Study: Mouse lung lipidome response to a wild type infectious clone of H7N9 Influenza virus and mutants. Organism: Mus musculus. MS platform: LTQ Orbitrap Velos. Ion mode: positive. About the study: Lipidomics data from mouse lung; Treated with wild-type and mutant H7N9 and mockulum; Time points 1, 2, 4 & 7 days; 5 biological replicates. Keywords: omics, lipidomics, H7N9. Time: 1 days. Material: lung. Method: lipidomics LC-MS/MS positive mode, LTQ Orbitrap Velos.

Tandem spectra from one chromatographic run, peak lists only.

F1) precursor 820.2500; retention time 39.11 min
195.002 (999), 222.013 (825), 184.072 (429), 621.483 (146), 120.966 (144), 647.497 (100), 625.515 (86), 124.036 (67), 648.504 (62), 599.500 (56), 313.272 (42), 626.519 (40), 176.991 (29), 95.086 (22), 196.006 (20)

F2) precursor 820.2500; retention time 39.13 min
647.547 (999), 648.544 (517), 221.972 (316), 575.620 (266), 719.616 (213), 621.640 (212), 576.598 (199), 625.635 (130), 194.939 (126), 602.545 (77), 183.997 (67), 626.635 (67), 634.530 (58), 802.658 (55), 635.652 (53), 665.628 (46), 599.575 (42), 761.572 (41), 801.669 (38), 603.671 (33), 666.574 (29), 601.602 (24)

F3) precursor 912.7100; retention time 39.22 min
894.643 (999), 792.626 (983), 791.541 (857), 652.634 (690), 793.573 (584), 286.848 (521), 853.546 (501), 870.886 (409), 727.684 (356), 825.611 (342), 854.609 (278), 895.878 (232), 849.758 (229), 613.465 (219), 649.642 (207), 852.435 (200), 881.699 (181), 359.044 (176), 836.743 (169), 850.675 (164), 553.288 (155), 687.780 (144)

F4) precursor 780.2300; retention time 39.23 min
745.224 (999), 505.173 (275), 507.157 (256), 744.359 (190), 184.046 (154), 431.163 (150), 506.107 (129), 283.047 (117), 373.053 (108), 762.692 (106), 639.542 (105), 447.168 (90), 622.469 (88), 357.045 (85), 448.171 (82), 607.618 (80), 504.260 (77), 299.112 (77), 761.620 (70), 343.068 (70), 432.073 (67), 433.227 (67)

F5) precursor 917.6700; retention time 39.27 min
470.370 (999), 469.368 (560), 471.378 (530), 900.521 (25), 899.670 (22)

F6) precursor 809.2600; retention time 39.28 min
624.493 (999), 184.084 (455), 746.252 (381), 623.477 (371), 506.151 (281), 790.633 (176), 508.143 (176), 667.619 (167), 791.598 (166), 745.378 (161), 637.536 (149), 431.065 (142), 507.173 (132), 750.537 (132), 374.087 (120), 432.132 (119), 283.006 (115), 505.174 (110), 447.139 (104), 433.127 (99), 668.680 (99), 434.120 (97)

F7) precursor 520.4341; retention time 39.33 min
475.266 (999), 502.583 (789), 503.447 (494), 447.407 (424), 504.171 (275), 457.301 (269), 462.401 (221), 423.352 (196), 390.300 (176), 151.073 (167), 282.168 (153), 264.315 (149), 460.495 (149), 432.913 (138), 512.013 (119), 155.102 (102), 473.343 (94), 281.073 (89), 388.184 (87), 417.073 (83), 439.355 (79), 307.169 (79)

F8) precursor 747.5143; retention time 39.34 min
184.072 (999), 185.077 (119), 353.947 (61), 503.842 (54), 499.473 (51), 533.617 (51), 415.015 (49), 644.616 (48), 634.486 (47), 435.241 (47), 110.853 (47), 514.511 (47), 197.212 (46), 163.147 (46), 353.717 (46), 235.129 (41), 121.126 (40)

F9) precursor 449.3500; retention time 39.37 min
291.149 (999), 290.138 (910), 141.094 (699), 142.103 (535), 289.155 (423), 85.086 (253), 309.182 (201), 308.169 (158), 143.054 (157), 100.089 (112), 86.110 (89), 149.031 (57), 307.302 (27), 150.038 (27), 431.485 (24), 313.271 (24), 151.044 (22)

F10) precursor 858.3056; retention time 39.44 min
207.997 (999), 283.018 (559), 673.512 (509), 771.484 (462), 184.073 (376), 651.528 (262), 120.966 (225), 100.112 (126), 576.504 (110), 770.484 (100), 854.992 (67), 346.076 (61), 110.020 (61), 510.499 (59), 526.497 (56), 235.762 (55), 380.120 (54), 107.974 (52), 590.625 (50)

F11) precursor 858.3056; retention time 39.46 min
673.581 (999), 771.607 (608), 840.650 (182), 282.958 (158), 770.582 (129), 598.553 (125), 597.564 (90), 208.066 (73), 652.635 (70), 826.694 (61), 575.413 (59), 839.662 (57), 651.619 (56), 798.595 (53), 822.473 (50), 615.529 (50), 672.684 (48), 618.508 (39), 524.443 (38), 799.690 (36), 800.668 (33), 760.688 (31)

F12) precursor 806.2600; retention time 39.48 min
743.124 (999), 505.158 (620), 281.126 (414), 373.187 (346), 504.157 (342), 431.108 (327), 503.116 (312), 447.243 (303), 355.182 (301), 357.167 (278), 430.118 (266), 371.115 (259), 445.082 (236), 521.227 (210), 429.269 (197), 372.080 (183), 356.179 (177), 283.034 (169), 341.052 (160), 621.653 (136), 446.301 (131), 224.886 (120)

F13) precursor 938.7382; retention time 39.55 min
793.592 (999), 792.639 (807), 880.678 (427), 818.609 (281), 877.779 (269), 477.459 (258), 906.675 (256), 921.029 (253), 920.375 (249), 921.972 (233), 791.786 (219), 474.229 (216), 636.447 (196), 851.686 (189), 910.738 (168), 865.712 (163), 701.529 (163), 616.564 (162), 643.525 (147), 903.897 (136), 753.744 (136), 677.431 (132)

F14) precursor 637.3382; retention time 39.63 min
431.185 (999), 375.093 (369), 353.146 (200), 581.271 (199), 297.104 (143), 367.187 (112), 432.137 (76), 229.029 (50), 285.123 (45), 417.186 (43), 311.130 (38), 385.255 (37), 337.176 (34), 376.057 (33), 215.111 (28), 281.202 (28), 619.574 (26)

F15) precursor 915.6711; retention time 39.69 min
469.327 (999), 770.479 (147), 447.339 (85), 341.303 (75), 329.171 (55), 499.692 (48), 409.069 (47), 577.238 (45), 636.604 (43), 400.720 (42), 339.690 (40), 609.048 (40), 565.448 (39), 137.024 (35)

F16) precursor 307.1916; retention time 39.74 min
148.944 (999), 289.143 (341), 141.154 (257), 166.970 (254), 99.079 (65), 247.175 (25), 271.287 (25)

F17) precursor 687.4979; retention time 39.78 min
393.227 (999), 375.195 (934), 551.523 (805), 449.262 (391), 431.208 (377), 154.890 (329), 432.147 (289), 211.049 (249), 430.142 (194), 295.307 (157), 552.545 (154), 589.659 (147), 376.241 (143), 670.573 (88), 239.235 (86), 669.639 (79), 433.142 (77), 194.974 (72), 429.084 (70), 546.485 (67), 627.413 (59), 356.126 (56)

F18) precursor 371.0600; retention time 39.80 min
329.044 (999), 355.112 (886), 259.173 (319), 195.005 (228), 353.151 (214), 241.104 (138), 129.105 (109), 295.008 (104), 147.009 (94), 311.096 (91), 325.377 (40), 326.281 (33), 352.245 (25), 237.134 (24), 313.197 (23), 356.097 (23)

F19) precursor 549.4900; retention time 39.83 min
549.496 (999), 313.350 (630), 531.457 (546), 237.262 (516), 239.276 (259), 219.220 (170), 450.402 (105), 489.444 (103), 461.043 (99), 532.554 (93), 540.751 (90), 513.667 (84), 135.129 (80), 293.266 (77), 491.504 (75), 475.322 (74), 533.340 (74), 137.049 (71), 414.710 (71), 195.084 (65), 265.327 (61), 473.370 (55)

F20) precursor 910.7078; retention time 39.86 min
650.572 (999), 791.546 (685), 850.643 (491), 282.937 (443), 893.727 (412), 651.486 (354), 851.580 (330), 725.872 (324), 823.418 (301), 431.065 (264), 892.581 (256), 765.634 (210), 357.076 (205), 824.733 (189), 793.524 (181), 649.701 (181), 878.585 (177), 665.595 (174), 767.419 (168), 865.376 (159), 627.321 (158), 341.064 (148)

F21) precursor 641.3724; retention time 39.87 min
194.968 (999), 623.639 (105), 456.377 (68), 581.373 (60), 341.278 (56), 577.571 (50), 560.391 (50), 624.444 (48), 553.412 (36), 596.489 (36), 585.545 (33), 578.527 (28), 479.303 (26), 565.585 (26), 554.306 (24), 606.390 (22), 632.072 (22), 595.774 (22), 567.543 (22), 339.303 (22), 297.215 (21)

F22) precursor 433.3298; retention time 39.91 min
289.072 (999), 275.098 (941), 141.061 (675), 127.056 (525), 320.897 (353), 307.168 (300), 293.133 (271), 85.096 (257), 148.948 (240), 322.860 (212), 99.087 (151), 415.317 (150), 416.248 (59), 318.881 (40), 373.157 (34), 414.370 (34), 208.977 (33), 377.043 (32), 167.046 (31), 345.121 (29), 210.973 (24), 275.732 (23)

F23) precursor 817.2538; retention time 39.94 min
184.072 (999), 198.973 (605), 185.076 (88), 513.256 (56), 195.002 (52), 266.284 (39), 537.252 (33), 125.000 (32), 743.461 (30), 216.985 (30), 535.241 (30), 645.473 (25), 547.581 (22), 542.349 (22), 685.383 (21), 201.848 (21), 237.887 (21), 673.368 (20)

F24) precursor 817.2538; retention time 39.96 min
632.683 (999), 631.609 (606), 785.498 (472), 198.860 (447), 799.739 (436), 600.603 (408), 599.502 (368), 184.003 (348), 798.719 (299), 645.452 (258), 772.644 (209), 757.668 (165), 535.322 (158), 566.350 (154), 697.656 (122), 758.628 (117), 630.683 (102), 562.420 (102), 513.431 (101), 743.676 (96), 676.670 (95), 577.003 (95)

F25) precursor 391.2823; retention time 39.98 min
279.155 (999), 148.999 (950), 113.089 (297), 261.007 (229), 167.021 (206), 71.099 (137), 373.286 (62)

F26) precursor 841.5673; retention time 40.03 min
656.616 (999), 655.661 (114), 586.327 (62), 823.715 (57), 657.283 (38), 756.597 (31), 767.488 (27), 783.704 (22)

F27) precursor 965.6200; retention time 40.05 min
947.698 (999), 965.619 (966), 880.828 (908), 905.675 (878), 819.690 (709), 803.716 (403), 929.836 (376), 920.622 (267), 863.728 (259), 831.552 (256), 486.433 (242), 791.659 (238), 816.541 (238), 812.353 (233), 609.384 (219), 938.726 (198), 923.684 (195), 895.625 (191), 750.833 (185), 626.194 (182), 615.469 (182), 828.619 (180)

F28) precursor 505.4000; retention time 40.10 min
460.349 (999), 487.441 (360), 445.256 (114), 447.212 (79), 488.473 (59), 283.084 (48), 417.024 (45), 468.533 (44), 207.223 (43), 441.456 (41), 286.184 (39), 442.481 (39), 375.200 (37), 402.190 (37), 299.140 (32), 463.433 (30), 443.466 (29), 279.283 (28), 393.166 (27), 347.270 (26), 461.278 (26), 219.035 (25)

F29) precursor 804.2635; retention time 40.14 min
619.572 (999), 503.081 (350), 183.979 (269), 786.710 (264), 741.188 (254), 745.556 (224), 445.042 (169), 605.634 (163), 371.104 (153), 280.990 (147), 609.615 (145), 785.730 (145), 355.039 (138), 429.149 (127), 761.550 (122), 663.602 (117), 618.619 (68), 519.170 (63), 717.592 (62), 787.703 (56), 267.008 (55), 716.631 (41)

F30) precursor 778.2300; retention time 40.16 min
183.999 (999), 418.239 (804), 760.538 (671), 361.249 (386), 743.083 (347), 593.563 (117), 637.481 (103), 759.585 (102), 505.140 (100), 390.279 (89), 583.523 (77), 431.151 (61), 357.084 (55), 504.134 (52), 503.136 (50), 373.145 (46), 715.601 (45), 592.616 (44), 521.131 (44), 654.697 (42), 691.654 (42), 606.633 (40)
